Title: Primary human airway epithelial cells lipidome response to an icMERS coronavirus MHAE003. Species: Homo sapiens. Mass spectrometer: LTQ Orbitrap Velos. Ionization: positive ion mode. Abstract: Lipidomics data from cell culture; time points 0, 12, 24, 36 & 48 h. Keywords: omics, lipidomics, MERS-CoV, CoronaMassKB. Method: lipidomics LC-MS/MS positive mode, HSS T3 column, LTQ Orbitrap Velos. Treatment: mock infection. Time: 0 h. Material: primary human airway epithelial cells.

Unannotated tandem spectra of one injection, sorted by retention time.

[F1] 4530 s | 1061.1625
mass/charge | height %
----- | -----
90.091 | 8
99.006 | 9
138.833 | 9
165.824 | 9
181.884 | 10
184.072 | 100
191.051 | 8
191.184 | 9
215.056 | 9
249.076 | 10
271.804 | 11
295.842 | 10
303.105 | 9
377.721 | 9
396.392 | 9
399.040 | 9
559.220 | 9
576.460 | 9
849.594 | 9
862.964 | 11
903.305 | 10
970.811 | 10
1016.965 | 12

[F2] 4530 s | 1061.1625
mass/charge | height %
----- | -----
1005.278 | 7
1006.125 | 19
1025.295 | 7
1026.366 | 6
1043.281 | 100
1044.344 | 6

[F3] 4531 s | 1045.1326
mass/charge | height %
----- | -----
329.344 | 5
362.862 | 3
539.711 | 6
550.701 | 5
595.227 | 3
634.904 | 5
719.834 | 3
745.829 | 5
751.630 | 5
764.929 | 4
788.993 | 4
792.964 | 6
803.133 | 5
827.040 | 4
835.100 | 7
877.598 | 5
908.104 | 3
933.228 | 6
947.151 | 4
975.021 | 4
982.679 | 6
984.531 | 8
985.262 | 13
988.623 | 7
989.332 | 9
990.276 | 8
991.446 | 4
992.253 | 19
1009.221 | 8
1010.269 | 100
1011.131 | 5
1014.688 | 4
1015.354 | 5
1027.194 | 96
1028.241 | 85
1029.720 | 6

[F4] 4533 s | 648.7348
mass/charge | height %
----- | -----
647.725 | 12
648.404 | 1
648.456 | 1
648.493 | 1
648.554 | 1
648.736 | 100
648.954 | 1
648.999 | 1

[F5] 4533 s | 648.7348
mass/charge | height %
----- | -----
648.037 | 12
648.941 | 100

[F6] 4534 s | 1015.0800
mass/charge | height %
----- | -----
594.830 | 11
902.208 | 3
980.309 | 8
997.235 | 15
998.227 | 100

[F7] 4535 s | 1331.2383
mass/charge | height %
----- | -----
342.277 | 3
381.386 | 4
531.590 | 4
664.971 | 10
665.911 | 16
666.843 | 15
668.024 | 6
682.773 | 7
722.694 | 5
750.895 | 4
756.880 | 3
824.950 | 4
886.918 | 4
925.408 | 4
1013.033 | 3
1159.158 | 5
1219.495 | 4
1228.523 | 3
1233.388 | 5
1242.670 | 3
1244.559 | 5
1258.548 | 4
1259.777 | 6
1271.991 | 4
1272.681 | 9
1273.551 | 6
1274.468 | 12
1276.373 | 6
1288.667 | 4
1300.527 | 4
1313.624 | 11
1314.541 | 52
1315.452 | 100
1316.654 | 4

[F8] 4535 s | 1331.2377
mass/charge | height %
----- | -----
341.384 | 5
347.347 | 4
517.528 | 4
551.668 | 5
599.720 | 5
613.803 | 5
619.737 | 5
637.754 | 8
664.917 | 17
665.895 | 58
666.898 | 38
667.878 | 10
671.893 | 4
681.737 | 4
709.782 | 4
749.879 | 3
818.071 | 5
884.057 | 3
885.979 | 5
940.156 | 5
954.292 | 4
1021.831 | 5
1096.313 | 4
1158.096 | 5
1176.335 | 5
1192.328 | 5
1218.178 | 7
1232.178 | 4
1257.976 | 4
1271.348 | 5
1272.573 | 10
1273.626 | 11
1295.633 | 6
1312.706 | 17
1313.691 | 41
1314.470 | 100

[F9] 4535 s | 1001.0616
mass/charge | height %
----- | -----
103.030 | 31
156.041 | 29
186.897 | 31
191.872 | 26
285.723 | 36
286.315 | 25
286.332 | 25
329.343 | 26
335.972 | 32
461.210 | 24
494.876 | 29
520.676 | 32
560.423 | 30
596.546 | 31
622.693 | 77
631.760 | 27
716.427 | 29
856.507 | 34
983.075 | 100
990.861 | 28

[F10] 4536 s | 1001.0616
mass/charge | height %
----- | -----
622.850 | 9
660.841 | 4
888.323 | 3
927.229 | 5
943.148 | 6
945.278 | 4
948.207 | 9
955.391 | 4
965.129 | 7
966.310 | 57
967.164 | 3
971.280 | 4
982.322 | 13
983.269 | 100
984.316 | 56

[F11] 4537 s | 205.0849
mass/charge | height %
----- | -----
85.102 | 5
100.117 | 6
104.113 | 15
105.124 | 34
126.832 | 3
145.023 | 6
146.184 | 6
147.162 | 6
148.129 | 27
149.102 | 87
161.155 | 12
164.064 | 10
176.179 | 12
187.219 | 100
188.081 | 42

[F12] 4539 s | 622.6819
mass/charge | height %
----- | -----
298.349 | 6
566.715 | 4
576.735 | 4
604.807 | 100
605.800 | 5
